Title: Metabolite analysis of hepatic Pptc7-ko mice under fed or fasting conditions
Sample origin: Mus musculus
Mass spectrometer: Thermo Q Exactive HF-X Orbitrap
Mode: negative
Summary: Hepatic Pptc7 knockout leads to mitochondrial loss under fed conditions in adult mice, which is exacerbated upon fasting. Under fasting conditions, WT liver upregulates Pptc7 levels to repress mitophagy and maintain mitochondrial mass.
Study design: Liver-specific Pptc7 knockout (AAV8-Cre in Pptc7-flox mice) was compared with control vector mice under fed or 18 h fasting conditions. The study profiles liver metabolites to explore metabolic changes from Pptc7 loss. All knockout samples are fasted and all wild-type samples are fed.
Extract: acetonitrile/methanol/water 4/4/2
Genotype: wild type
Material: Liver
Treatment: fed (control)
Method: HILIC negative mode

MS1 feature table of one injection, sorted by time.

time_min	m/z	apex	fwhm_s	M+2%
4.91	328.9635	9.3e5	56	-
4.91	255.0118	9.2e5	50	-
4.91	365.0357	6.4e5	34	-
4.92	91.0290	9.0e5	4	-
4.92	174.0115	7.8e5	45	-
4.93	135.9700	1.9e6	9	-
4.96	116.9275	2.5e6	15	-
4.96	208.0643	1.8e6	21	-
4.97	116.9334	1.5e6	5	-
4.97	85.0284	1.2e6	66	-
4.98	312.1120	3.9e6	21	-
4.98	347.0252	2.2e6	40	-
4.98	199.9960	7.8e5	45	-
5.03	91.0291	8.5e5	6	-
5.03	284.9737	5.2e5	51	-
5.06	145.0133	1.9e6	63	-
5.06	85.0033	1.7e6	24	-
5.07	87.0077	1.3e6	19	-
5.08	116.0244	1.5e6	22	-
5.11	135.9700	2.0e6	5	-
5.14	91.0291	9.3e5	9	-
5.17	135.9700	2.0e6	4	-
5.20	79.9562	4.9e5	3	-
5.23	116.0244	1.6e6	3	-
5.24	116.9275	2.4e6	7	-
5.24	135.9700	2.0e6	3	-
5.24	85.0033	1.7e6	7	-
5.24	91.0291	1.1e6	7	-
5.25	116.9334	1.3e6	8	-
5.26	79.9563	4.9e5	7	-
5.27	206.0664	1.7e6	22	-
5.28	226.0563	1.1e6	17	-
5.28	248.0206	6.8e5	34	-
5.28	199.0372	6.7e5	18	-
5.29	267.1083	6.2e5	24	-
5.29	337.0774	5.6e5	28	-
5.30	516.2808	8.0e5	4	-
5.31	301.0050	1.7e6	22	9
5.31	87.0077	1.2e6	115	-
5.31	165.8785	1.2e6	11	-
5.31	140.9074	8.0e5	15	-
5.31	154.8757	6.5e5	15	-
5.32	163.0603	4.0e6	21	-
5.32	167.0203	3.1e6	40	-
5.32	168.0129	3.1e6	40	-
5.32	116.9275	2.4e6	7	-
5.32	85.0032	1.5e6	3	-
5.36	116.9334	1.4e6	2	-
5.36	79.9562	5.0e5	5	-
5.37	135.9700	2.1e6	8	-
5.37	106.9798	5.3e5	58	-
5.38	116.0244	1.5e6	15	-
5.39	91.0291	8.2e5	5	-
5.39	168.0212	5.8e5	36	-
5.40	315.1744	7.1e5	18	-
5.41	116.9275	2.3e6	6	-
5.41	250.9951	7.4e5	39	-
5.43	167.0164	5.6e5	10	-
5.44	166.1539	6.9e5	15	-
5.46	116.9334	1.4e6	6	-
5.46	91.0291	8.8e5	3	-
5.47	123.9010	9.5e5	44	-
5.55	178.0501	2.2e6	85	-
5.56	192.0658	6.9e5	56	-
5.58	91.0291	9.4e5	6	-
5.59	116.9275	2.3e6	7	-
5.68	116.9275	2.3e6	10	-
5.68	91.0291	8.5e5	3	-
5.69	124.0006	1.7e6	31	-
5.72	116.0244	1.5e6	5	-
5.75	91.0291	9.7e5	5	-
5.76	516.2878	1.7e6	5	-
5.76	116.9334	1.3e6	4	-
5.80	123.9010	8.6e5	5	-
5.80	91.0291	8.4e5	2	-
5.81	116.9275	2.1e6	9	-
5.86	116.0244	1.5e6	10	-
5.86	177.0396	1.5e6	20	-
5.86	215.0225	1.4e6	48	-
5.86	116.9334	1.4e6	7	-
5.87	135.9700	2.1e6	24	-
5.87	85.0033	1.8e6	39	-
5.87	91.0291	8.5e5	5	-
5.88	124.0006	1.7e6	19	-
5.92	91.0290	8.5e5	3	-
5.93	116.9275	1.9e6	2	-
5.97	116.9275	2.0e6	6	-
5.98	116.9334	1.4e6	5	-
6.04	135.9700	2.1e6	15	-
6.04	244.8968	1.1e6	85	-
6.04	91.0291	9.0e5	6	-
6.04	88.0393	6.9e5	119	-
6.08	116.9275	1.9e6	6	-
6.08	91.0291	8.6e5	4	-
6.09	123.9010	9.8e5	18	-
6.09	116.0244	1.5e6	13	-
6.11	151.0252	5.6e5	37	-
6.18	116.0243	1.4e6	6	-
6.25	746.5132	8.0e5	16	-
6.26	596.2874	3.2e6	53	8
